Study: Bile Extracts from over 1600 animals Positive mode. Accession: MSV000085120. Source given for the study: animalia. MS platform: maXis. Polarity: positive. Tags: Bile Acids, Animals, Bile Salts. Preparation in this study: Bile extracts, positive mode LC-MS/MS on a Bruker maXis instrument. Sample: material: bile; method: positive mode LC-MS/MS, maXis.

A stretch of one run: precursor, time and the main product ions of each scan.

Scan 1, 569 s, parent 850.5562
peak_mz, RA
146.9834, 9999
147.9802, 357
164.9969, 796
184.0753, 589
467.2590, 316
577.4368, 346
577.5179, 3159
578.5242, 889
579.5276, 429
599.3788, 383
599.4172, 463
599.4996, 5014
600.5004, 1981
601.4990, 327
723.3575, 344
723.4923, 4255
724.5014, 2817
725.4976, 493
780.5490, 314
782.3896, 343
782.5691, 8842
783.5695, 4336
784.5768, 1510

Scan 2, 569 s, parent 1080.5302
peak_mz, RA
146.9848, 1835
158.9634, 694
164.9988, 837
184.0754, 606
502.3286, 558
506.3754, 534
604.5328, 598
625.5009, 2145
626.4667, 941
710.5567, 566
723.4542, 534
723.5298, 566
749.4156, 869
749.5125, 3979
750.4634, 1188
750.5205, 1188
782.5581, 1898
783.4658, 558
783.5659, 1754
784.5720, 798
808.5792, 9999
809.3875, 646
809.4672, 1005
809.5886, 5390
810.5525, 1323
810.6041, 1284

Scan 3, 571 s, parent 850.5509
peak_mz, RA
146.9837, 9828
164.9977, 571
467.2462, 624
577.5176, 3215
578.5157, 1094
597.4977, 343
599.3647, 361
599.4201, 542
599.4984, 4533
600.5039, 2311
601.5106, 359
723.3947, 1103
723.4882, 4506
724.4980, 2376
725.4541, 530
725.5023, 630
780.5596, 404
782.3203, 436
782.3530, 430
782.4182, 612
782.5710, 9999
783.4677, 850
783.5722, 5522
784.5117, 373
784.5640, 1252

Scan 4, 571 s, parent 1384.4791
peak_mz, RA
184.0793, 725
185.0762, 304
723.4933, 474
749.5040, 310
780.5406, 673
782.3893, 605
782.5657, 8383
783.4953, 1301
783.5715, 4309
784.5344, 716
784.5739, 830
786.5210, 336
786.5981, 1316
787.5818, 395
808.4277, 605
808.5836, 9999
809.5854, 4887
810.5798, 2005
811.5896, 631
876.5815, 301
1199.7592, 304

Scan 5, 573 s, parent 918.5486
peak_mz, RA
146.9842, 5517
184.0784, 371
467.2583, 371
577.5189, 1554
578.5229, 716
579.5236, 458
599.4995, 3711
600.5017, 1759
723.3583, 327
723.4024, 871
723.4916, 4333
724.5085, 1970
780.5416, 484
781.5501, 392
782.3740, 377
782.5717, 9999
783.4135, 309
783.5660, 3967
784.5652, 1070
808.5543, 431
808.5978, 490

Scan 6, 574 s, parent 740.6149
peak_mz, RA
145.9951, 567
146.9784, 525
449.3217, 362
537.4793, 415
603.5221, 730
672.5226, 1795
672.6255, 9999
673.5043, 778
673.6330, 3833
674.6317, 1954
675.6508, 431

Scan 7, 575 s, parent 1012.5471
peak_mz, RA
146.9839, 1125
158.9475, 474
158.9668, 356
226.9522, 1133
365.1202, 362
604.5419, 492
625.5184, 1505
626.4889, 415
626.5233, 476
627.5197, 434
672.6223, 386
749.4498, 609
749.5168, 2920
750.5020, 1444
751.5030, 540
782.5770, 918
783.5911, 322
808.4139, 652
808.5870, 9999
809.4210, 564
809.5075, 854
809.5835, 3776
810.5493, 705
810.6002, 1112
811.5837, 588
876.5679, 963

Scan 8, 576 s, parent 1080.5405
peak_mz, RA
146.9859, 1054
226.9538, 1242
599.4208, 302
599.5074, 450
625.4606, 542
625.5291, 1216
626.5133, 538
749.3949, 337
749.5049, 3005
750.5198, 1142
756.5526, 477
782.5150, 862
782.5705, 1150
783.5686, 604
784.6218, 337
808.4670, 1387
808.5787, 9999
809.5891, 6596
810.5247, 529
810.5967, 1842
876.5047, 341
876.5762, 586
877.5789, 731

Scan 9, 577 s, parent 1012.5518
peak_mz, RA
146.9817, 2337
147.9923, 395
226.9522, 2041
603.5271, 801
625.5098, 2163
626.5165, 1170
749.5140, 3098
750.5191, 1371
751.4911, 328
782.5001, 328
782.5662, 998
808.5825, 9999
809.4970, 951
809.5891, 3877
810.4999, 312
810.6009, 1261
876.5581, 356
876.6115, 359
877.5779, 538

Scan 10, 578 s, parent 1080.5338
peak_mz, RA
146.9825, 3994
158.9686, 761
226.9518, 2492
270.9843, 584
294.9376, 1053
299.1307, 673
600.4888, 761
625.5173, 2099
626.5239, 876
723.5009, 849
749.4752, 1094
749.5200, 2900
750.4417, 577
750.5184, 1793
751.5249, 842
782.5633, 1684
783.5795, 1128
808.3530, 618
808.4561, 1759
808.5850, 9999
809.4744, 1446
809.5822, 7460
810.5836, 1372
811.5878, 917
867.5588, 625
876.5934, 1216
877.5815, 1087
877.6332, 801

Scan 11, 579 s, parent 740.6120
peak_mz, RA
146.9870, 648
184.0787, 1142
185.0704, 340
239.2480, 471
557.4424, 350
672.6250, 9999
673.4932, 420
673.6310, 4306
674.5832, 606
674.6355, 1081
675.6414, 326

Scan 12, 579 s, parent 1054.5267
peak_mz, RA
146.9837, 1616
189.0088, 466
215.1492, 541
599.4968, 1315
625.5084, 746
723.5015, 3501
724.4029, 507
724.4585, 712
724.5102, 781
780.4882, 561
780.5564, 719
781.5698, 753
782.3287, 541
782.3824, 829
782.5670, 9999
783.4539, 876
783.5699, 4157
784.5892, 1802
797.5566, 473
808.5356, 1918
808.5918, 3896
809.5356, 1034
810.6248, 479
850.5837, 1048
851.5689, 959
876.5663, 507

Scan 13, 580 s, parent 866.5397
peak_mz, RA
146.9836, 9999
147.0184, 1227
147.9916, 602
158.9635, 788
165.1677, 580
184.0880, 855
216.9208, 1100
603.4976, 1085
603.5339, 1546
604.5074, 684
612.5615, 699
613.5226, 743
614.4776, 647
625.5143, 3850
626.5182, 1903
672.6305, 602
724.3614, 543
724.5024, 543
737.4954, 781
749.5035, 3850
750.5025, 3144
751.5062, 1606
782.4902, 1234
782.5478, 1636
796.5848, 1182
808.5805, 8193
809.5901, 5004
810.5839, 1323

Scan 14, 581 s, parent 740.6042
peak_mz, RA
137.0070, 438
146.9855, 823
184.0726, 1373
200.9547, 580
226.9018, 396
283.2676, 687
672.3817, 698
672.6273, 9999
673.6241, 5170
674.5377, 408
674.6345, 1195

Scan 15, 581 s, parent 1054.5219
peak_mz, RA
146.9669, 604
146.9857, 1965
184.0727, 943
420.8834, 458
421.2476, 538
578.4903, 445
597.4927, 538
599.4758, 1368
600.4825, 1155
601.1934, 465
603.5319, 637
625.5051, 558
626.5145, 637
626.5622, 724
627.5061, 498
723.3944, 584
723.4813, 2988
724.4949, 1726
725.5045, 757
749.4946, 618
780.5622, 710
782.3691, 697
782.5624, 9999
783.5725, 4648
784.5786, 1507
808.5812, 2131
809.5841, 3022
850.5576, 1315

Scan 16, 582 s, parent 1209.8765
peak_mz, RA
146.9851, 691
422.8754, 521
625.5172, 507
660.6234, 575
723.4984, 1308
749.4824, 1007
756.5732, 685
768.5466, 603
782.5679, 9999
783.5656, 3645
784.5477, 1020
785.5697, 596
796.5476, 897
808.3749, 575
808.4812, 1664
808.5818, 8212
809.5743, 5576
810.6019, 2267
825.5222, 678
849.5502, 561
850.5331, 1171
851.5326, 1082
876.5273, 993
876.5823, 904
877.5531, 815
1207.2527, 685
1207.3016, 1398
1208.3015, 1753

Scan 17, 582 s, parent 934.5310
peak_mz, RA
146.9831, 6000
216.9077, 869
216.9261, 1332
218.9238, 1007
577.5027, 756
578.5299, 804
599.5079, 1105
603.4882, 1064
603.5325, 1787
625.4440, 886
625.5153, 3208
626.5217, 1584
723.4692, 1227
724.4982, 910
749.4829, 2761
749.5151, 3200
750.5133, 1982
751.5035, 771
782.5574, 3647
783.5492, 1398
784.5880, 918
796.5523, 1429
797.5881, 780
808.4432, 820
808.5817, 9999
809.5870, 6069
810.6021, 1836
867.5314, 1178

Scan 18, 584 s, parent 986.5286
peak_mz, RA
135.0089, 372
146.9849, 4265
184.0737, 798
337.0862, 350
577.5223, 674
599.4977, 1937
600.4708, 355
600.5081, 1086
723.3239, 350
723.4007, 820
723.4810, 3396
724.3838, 403
724.4933, 1516
725.4915, 700
749.4539, 386
749.5225, 386
750.5016, 665
780.5636, 989
781.5582, 399
782.5664, 9999
783.5732, 6601
784.5635, 1986
785.5692, 700
808.5136, 443
808.5873, 1258
809.5958, 758
850.5077, 550
850.5845, 1064

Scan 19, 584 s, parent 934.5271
peak_mz, RA
146.9844, 6591
158.9569, 901
184.0793, 815
216.9261, 1437
481.2368, 529
577.4949, 600
603.5387, 1136
604.4827, 558
604.5421, 743
625.4624, 958
625.5209, 3623
626.5272, 1708
723.4792, 1329
749.4426, 922
749.5022, 2751
750.4787, 836
750.5243, 2473
751.5264, 1129
782.5619, 3366
783.5621, 2636
796.4881, 651
796.5844, 686
797.6091, 550
808.5847, 9999
809.5939, 3444
810.5706, 786
810.6337, 586
866.5645, 558

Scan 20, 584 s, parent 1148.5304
peak_mz, RA
140.0704, 439
146.9821, 2007
184.0695, 2885
226.9561, 1332
362.9280, 720
625.5210, 879
626.4879, 490
697.4661, 561
723.4897, 637
749.5109, 1675
750.4338, 561
750.5117, 2159
756.5023, 503
760.5828, 821
782.5710, 3982
783.5402, 1795
784.5793, 796
808.4088, 758
808.5824, 9999
809.3792, 490
809.5252, 1439
809.5810, 8759
810.5887, 2478
811.6024, 490
876.5709, 1332
877.6097, 599
944.5599, 554
1080.6080, 471

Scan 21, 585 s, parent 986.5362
peak_mz, RA
146.9595, 990
146.9855, 3545
577.5045, 505
577.5389, 851
578.5148, 595
599.4276, 590
599.4882, 1809
600.5108, 1039
601.4887, 468
625.5102, 578
626.5197, 440
723.3713, 415
723.4972, 2771
724.4623, 733
724.5067, 1568
725.5230, 444
749.4797, 464
749.5222, 937
780.5113, 586
782.4048, 570
782.5714, 9999
783.5757, 6064
784.5739, 1083
785.5860, 513
808.5236, 868
808.5936, 1335
809.5779, 766
850.5408, 554

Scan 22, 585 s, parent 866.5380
peak_mz, RA
146.9845, 9999
216.9216, 1538
226.9505, 1131
577.4931, 884
599.5004, 1330
603.4956, 869
603.5383, 1600
604.5490, 1261
605.5333, 785
613.5280, 785
614.5341, 692
625.5188, 6113
626.5039, 2015
672.6158, 785
723.4999, 785
749.1890, 700
749.5146, 4277
750.5115, 2239
782.5151, 677
782.5869, 1316
783.5467, 969
796.5411, 1338
796.5765, 1423
797.5209, 715
808.4927, 2008
808.5929, 8852
809.5775, 4038
810.5798, 1745

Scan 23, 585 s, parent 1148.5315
peak_mz, RA
146.9835, 1905
184.0727, 3803
185.0773, 581
226.9562, 397
430.9168, 514
625.5203, 665
723.4957, 832
749.5120, 1849
750.4620, 559
750.5210, 687
756.5018, 497
756.5488, 682
757.5574, 514
760.4394, 581
760.5656, 469
761.5858, 475
782.5734, 2575
783.5153, 497
808.4432, 441
808.4808, 972
808.5789, 9999
809.5938, 4514
810.5977, 1581
810.6370, 1067
850.5525, 525
876.5643, 961
877.4453, 413
877.5722, 436

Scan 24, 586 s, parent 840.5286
peak_mz, RA
146.9833, 9999
147.9894, 808
184.0730, 1936
226.9534, 1783
577.5153, 1440
578.5186, 1456
586.4835, 816
588.5089, 848
599.5010, 2431
600.5012, 1904
625.5004, 1384
654.6158, 1232
711.4866, 800
721.4934, 872
723.4966, 5185
724.5023, 1248
725.4847, 736
749.5256, 1224
750.5032, 992
770.5738, 1584
771.5789, 872
782.5648, 4960
783.5599, 1783
784.5872, 1176
808.5530, 872
808.5934, 1504
809.6017, 784
837.6005, 688

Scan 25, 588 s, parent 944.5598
peak_mz, RA
146.9841, 5839
226.9554, 1258
603.4798, 311
603.5312, 1297
604.5434, 455
625.4279, 375
625.5201, 3244
626.5199, 1797
627.5215, 498
749.5074, 3589
750.5161, 1798
751.5285, 319
782.5558, 425
808.5880, 9999
809.5918, 6274
810.5925, 1633

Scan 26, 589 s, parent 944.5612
peak_mz, RA
146.9836, 4492
158.9659, 394
164.9985, 505
226.9289, 388
226.9531, 853
603.4920, 490
603.5338, 1406
604.5466, 509
625.5197, 3479
626.5136, 1061
627.5208, 424
749.5143, 4170
750.4250, 316
750.5063, 1882
751.5148, 662
782.5696, 390
808.3953, 559
808.5876, 9999
809.5895, 4541
810.4833, 308
810.5986, 2203
811.6047, 328
876.5674, 321

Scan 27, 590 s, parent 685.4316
peak_mz, RA
683.4774, 54
685.4315, 9999

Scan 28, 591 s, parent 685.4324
peak_mz, RA
685.4326, 9999

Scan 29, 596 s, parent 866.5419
peak_mz, RA
146.9830, 9999
164.9930, 1770
216.9203, 520
226.9550, 586
300.8800, 483
300.9852, 441
465.2350, 562
577.5202, 544
603.5206, 1661
604.5583, 821
605.5297, 538
625.5121, 4604
626.5198, 1354
739.5211, 441
749.3650, 592
749.4130, 834
749.5042, 5161
750.5302, 1244
782.5496, 1413
782.6982, 489
783.5931, 562
796.5825, 1251
797.5464, 459
797.6062, 707
808.5707, 5722
809.5820, 3420
810.5449, 634
810.5969, 532

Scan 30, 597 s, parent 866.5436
peak_mz, RA
121.0957, 840
146.9548, 1174
146.9815, 9960
226.9485, 1435
599.4907, 954
603.4891, 922
603.5301, 1599
604.5502, 1305
625.5208, 4926
626.5048, 2724
627.5167, 799
723.5054, 1420
737.5109, 938
749.5122, 5961
750.5115, 1672
751.5312, 701
782.5841, 1721
796.5220, 840
796.5703, 1427
796.6035, 1575
797.5698, 946
808.4095, 799
808.4654, 1232
808.5858, 9999
809.4955, 677
809.5901, 3442
810.5764, 1191
866.5359, 1019

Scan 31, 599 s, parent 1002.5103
peak_mz, RA
146.9837, 5927
216.9182, 651
599.4873, 1152
600.4575, 643
603.5242, 778
604.5271, 857
625.4999, 2541
626.4859, 635
626.5186, 1223
749.4987, 2590
750.4887, 1072
751.4875, 881
782.5669, 5649
783.5054, 675
783.5789, 2215
784.5635, 873
784.6071, 842
794.5771, 778
796.5808, 715
798.5884, 635
808.3245, 580
808.4441, 1175
808.5888, 9999
809.5874, 4218
810.5536, 1199
810.5955, 1597
867.5533, 762
876.5732, 929

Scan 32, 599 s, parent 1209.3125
peak_mz, RA
146.9855, 1115
599.4935, 609
600.4592, 910
625.4401, 551
625.5108, 833
723.4468, 692
723.4869, 948
724.5004, 1666
749.5028, 2929
750.5308, 525
771.5634, 525
782.5094, 2673
782.5708, 9037
783.5395, 1699
783.5814, 2834
784.5071, 583
784.5764, 1276
785.5950, 551
808.4641, 1218
808.5831, 9999
809.5893, 3769
810.5857, 2179
866.5432, 532
867.5495, 929
876.5395, 679
1207.1838, 712
1207.2877, 1583
1209.3090, 3320

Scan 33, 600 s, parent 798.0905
peak_mz, RA
146.9825, 6772
184.0747, 9999
198.0881, 1265
591.5279, 799
599.5016, 2031
600.4984, 698
603.5298, 636
613.5228, 915
614.5051, 752
625.5229, 3132
626.5200, 1612
723.4266, 737
723.4957, 1904
724.4726, 663
724.5200, 884
737.5068, 1664
738.4776, 667
738.5239, 1163
749.5221, 2876
750.5173, 1566
782.5673, 6811
783.5025, 1028
783.5849, 2773
784.5662, 1512
786.6082, 1535
794.5592, 787
796.4455, 745
796.5843, 4118

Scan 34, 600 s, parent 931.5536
peak_mz, RA
146.9500, 581
146.9878, 1774
216.9211, 840
226.9523, 1954
231.0523, 557
599.4745, 769
625.5245, 1256
626.5153, 557
723.4815, 942
737.5236, 691
749.4521, 604
749.5017, 2032
750.5256, 793
780.5651, 581
782.5555, 5053
783.4906, 597
783.5705, 2284
784.5933, 1005
794.5726, 1437
796.5869, 973
797.5831, 1083
806.5825, 628
808.4774, 1577
808.5851, 9999
809.5913, 4772
810.5624, 1318
850.5375, 801
876.5748, 942

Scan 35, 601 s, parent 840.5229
peak_mz, RA
146.9490, 1010
146.9844, 9999
164.9987, 1200
184.0751, 3354
188.0010, 931
226.9567, 1350
467.2493, 726
565.5006, 1034
577.5062, 1539
587.4788, 908
599.4913, 3022
600.4904, 1010
625.5184, 1523
655.6211, 1113
711.3899, 734
711.5052, 1437
723.3350, 1010
723.5003, 2651
724.4922, 1192
749.5068, 2336
770.5139, 884
770.5726, 1721
778.6013, 915
782.5662, 4262
783.5804, 2107
784.5496, 876
808.5733, 1578
809.5966, 955

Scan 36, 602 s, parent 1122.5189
peak_mz, RA
146.9826, 2849
306.0070, 615
599.5051, 1261
600.5259, 934
625.5214, 1603
723.4544, 1992
723.4855, 1588
724.4872, 553
724.5232, 887
750.3053, 584
770.5595, 716
780.5605, 622
782.4521, 2086
782.5739, 9999
783.5670, 6450
784.5652, 2553
784.8038, 560
785.5958, 584
808.4463, 662
808.5890, 5663
809.5968, 1805
810.5913, 1066
850.4508, 560
850.5052, 801
850.5624, 1152
851.5443, 1089
877.6036, 576
918.5499, 778

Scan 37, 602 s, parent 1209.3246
peak_mz, RA
723.4315, 662
723.5034, 786
724.5234, 646
749.4635, 685
756.5967, 724
780.5620, 996
781.5637, 654
782.3078, 701
782.4777, 1206
782.5585, 7704
783.5166, 996
783.5674, 3664
784.5758, 1439
806.5579, 654
808.4622, 1199
808.5843, 9999
809.4918, 1300
809.5852, 5048
811.5870, 832
850.5701, 809
851.5687, 1517
876.4539, 887
876.5701, 1611
877.5265, 770
934.5136, 801
1070.5332, 918
1071.5277, 646
1207.2837, 3742

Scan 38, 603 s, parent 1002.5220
peak_mz, RA
146.9843, 6640
164.9922, 958
338.9459, 766
600.4789, 854
603.4987, 886
604.5527, 687
625.5075, 2881
626.5293, 2179
723.4970, 1867
724.4752, 702
749.3815, 758
749.4997, 4340
750.5017, 846
751.5250, 1093
782.5016, 718
782.5731, 3552
783.5682, 1380
795.5565, 726
796.5596, 1245
797.5851, 926
808.3924, 734
808.5880, 9999
809.5308, 2235
809.5916, 4843
810.5280, 750
810.5840, 806
868.5383, 734
876.5649, 942

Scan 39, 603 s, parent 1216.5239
peak_mz, RA
146.9809, 1333
625.4904, 714
625.5274, 853
626.5412, 568
723.4123, 524
723.4718, 657
749.4477, 499
749.5208, 1548
750.5294, 865
770.5643, 909
782.5673, 3361
783.5782, 2558
784.5643, 682
784.6058, 587
785.5769, 518
796.5982, 701
806.5358, 493
808.4111, 626
808.4802, 752
808.5864, 9999
809.4775, 543
809.5927, 4372
810.5612, 733
810.6116, 916
850.5620, 543
876.5779, 2306
877.6033, 865
944.5640, 771

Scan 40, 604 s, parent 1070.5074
peak_mz, RA
146.9827, 1598
226.9551, 1474
270.9758, 608
421.2297, 1410
577.5197, 569
603.5425, 782
625.5018, 1061
625.5339, 1190
626.5255, 621
723.4222, 685
723.5115, 737
749.5239, 2776
750.5198, 1449
781.5384, 608
782.5183, 1048
782.5688, 2549
783.5875, 2206
796.5873, 673
797.5841, 647
804.5980, 550
808.4871, 1843
808.5798, 9999
809.5917, 6635
810.5809, 983
811.6106, 821
866.5204, 615
876.5728, 666
934.5386, 550

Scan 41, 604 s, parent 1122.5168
peak_mz, RA
146.9855, 1689
311.0275, 458
577.5328, 484
599.4204, 396
599.5050, 782
600.5086, 541
625.5010, 525
723.5000, 1184
724.3782, 417
724.4919, 618
749.2855, 474
749.5104, 1210
750.5134, 705
780.5454, 453
782.3853, 396
782.4286, 881
782.4877, 1200
782.5700, 9999
783.5651, 2822
784.5773, 1107
808.5884, 2610
809.5885, 1555
810.5975, 1256
825.5695, 396
850.5560, 1210
851.5126, 541
851.5883, 417
918.5530, 566

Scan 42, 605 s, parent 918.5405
peak_mz, RA
146.9836, 9745
164.9996, 723
265.2355, 402
577.4557, 615
577.5192, 2993
578.5270, 1470
599.4073, 562
599.4970, 4189
600.5078, 2203
601.4971, 615
721.4589, 413
723.2353, 416
723.4236, 1612
723.4881, 5414
724.4887, 1990
725.5165, 726
749.5230, 409
780.5623, 626
781.5126, 608
781.5656, 498
782.3125, 434
782.3824, 826
782.5659, 9999
783.4497, 583
783.5746, 4819
784.5740, 1644
808.5847, 918
809.5867, 555

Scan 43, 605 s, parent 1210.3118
peak_mz, RA
146.9837, 1606
147.9857, 607
184.0743, 594
599.4911, 709
600.5203, 651
625.4746, 645
723.4839, 1240
724.5028, 677
749.5067, 1423
750.5018, 645
751.5012, 727
756.5501, 1126
780.5388, 759
782.5669, 6054
783.5764, 3340
784.5541, 1113
808.3576, 803
808.4764, 955
808.5756, 9999
809.4724, 740
809.5820, 5097
810.5963, 1929
811.6241, 620
877.4433, 563
877.5741, 670
1207.2992, 1797
1208.2021, 911
1208.3079, 1467

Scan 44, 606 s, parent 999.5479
peak_mz, RA
146.9852, 491
723.4925, 873
749.4235, 585
749.5093, 758
782.4548, 737
782.5673, 3999
783.5101, 917
783.5830, 3444
796.4822, 563
796.5900, 527
797.5749, 1112
808.3563, 570
808.4090, 585
808.5856, 9999
809.4733, 1025
809.5363, 2123
809.5897, 5761
810.5884, 2165
850.5150, 1011
850.5894, 1097
851.5626, 903
866.5233, 1039
866.5634, 1011
867.5374, 888
876.4251, 614
876.5874, 1791
877.5519, 1833
977.5405, 556

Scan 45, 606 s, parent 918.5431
peak_mz, RA
146.9417, 633
146.9840, 8256
164.9920, 460
504.3510, 421
577.4630, 377
577.5102, 986
578.5193, 649
579.5019, 424
579.5430, 361
597.4771, 364
599.4947, 4499
600.3679, 431
600.4444, 444
600.5105, 2104
601.5088, 814
723.3759, 460
723.4946, 6269
724.4929, 1511
725.4850, 583
780.5843, 396
781.5643, 352
782.4580, 995
782.5671, 9999
783.5647, 4541
784.5752, 1376
785.5590, 387
808.5645, 830
809.5881, 586

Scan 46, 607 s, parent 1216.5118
peak_mz, RA
146.9792, 861
599.4709, 497
625.4444, 497
625.5063, 1190
723.4515, 514
749.4996, 1363
749.5374, 999
750.5060, 947
782.4302, 705
782.5683, 3039
783.5475, 1260
783.5832, 1138
784.5218, 803
808.3491, 867
808.3923, 999
808.4368, 1207
808.5869, 9999
809.5201, 1490
809.5731, 4626
810.4512, 520
810.5526, 1236
810.5994, 2010
811.5864, 549
876.5556, 2167
877.5818, 676
944.5547, 497
1211.2920, 520
1214.3014, 526

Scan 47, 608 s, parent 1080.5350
peak_mz, RA
146.9821, 2375
421.2357, 602
553.4637, 2341
554.4479, 621
603.5302, 486
625.5268, 1125
626.5165, 1125
627.4763, 327
723.3786, 373
723.4945, 456
724.5164, 429
749.3931, 572
749.5126, 2485
750.5034, 1246
751.5014, 369
782.5594, 1852
783.5974, 410
808.3489, 565
808.4650, 1238
808.5826, 9999
809.4429, 749
809.5896, 6332
810.4518, 350
810.5149, 414
810.5936, 2101
876.5808, 1001
877.5784, 835
945.5463, 459

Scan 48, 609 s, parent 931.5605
peak_mz, RA
184.0746, 882
216.9383, 516
294.9293, 524
625.4860, 501
625.5208, 1301
737.5311, 733
749.4274, 539
749.5130, 1698
750.5312, 1077
782.4578, 778
782.5649, 3327
783.5760, 1922
795.5419, 658
796.5827, 2012
797.5435, 561
797.5902, 606
808.4292, 830
808.4846, 1444
808.5845, 9999
809.4297, 928
809.4880, 1017
809.5903, 4921
850.5176, 673
866.5225, 606
876.5668, 658

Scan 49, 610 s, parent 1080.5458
peak_mz, RA
146.9522, 342
146.9860, 973
421.2345, 682
553.4669, 471
625.5085, 920
626.5148, 704
724.4995, 474
749.5099, 2152
750.5182, 998
782.5731, 1355
808.5850, 9999
809.5880, 4450
810.5881, 1515
811.6021, 311
876.5664, 719
877.5585, 558

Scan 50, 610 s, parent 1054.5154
peak_mz, RA
146.9825, 2761
226.9537, 1028
421.1930, 494
421.2224, 444
498.9066, 544
578.4906, 417
599.4657, 605
599.5157, 1039
600.5072, 1033
625.5186, 1189
626.4954, 494
723.4919, 2600
724.4481, 494
724.5070, 594
749.5516, 750
780.5532, 1505
781.5468, 461
782.5604, 9999
783.4754, 806
783.5688, 5292
784.5205, 739
784.5792, 1661
808.5856, 2878
809.5200, 539
809.5960, 1716
810.5995, 666
850.5068, 567
851.5822, 695

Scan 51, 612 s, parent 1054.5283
peak_mz, RA
146.9848, 1771
328.8722, 359
421.2286, 363
577.5177, 439
599.4484, 543
599.5030, 1372
600.5101, 879
625.4890, 390
625.5193, 596
626.5234, 426
721.4761, 363
723.4926, 1803
724.4146, 350
724.5145, 583
756.5499, 399
780.5671, 829
782.3651, 426
782.5649, 9999
783.4546, 587
783.5725, 3676
784.5024, 372
784.5804, 991
808.4134, 390
808.5768, 2654
809.5801, 1578
850.5024, 345
850.5796, 718
851.5371, 345
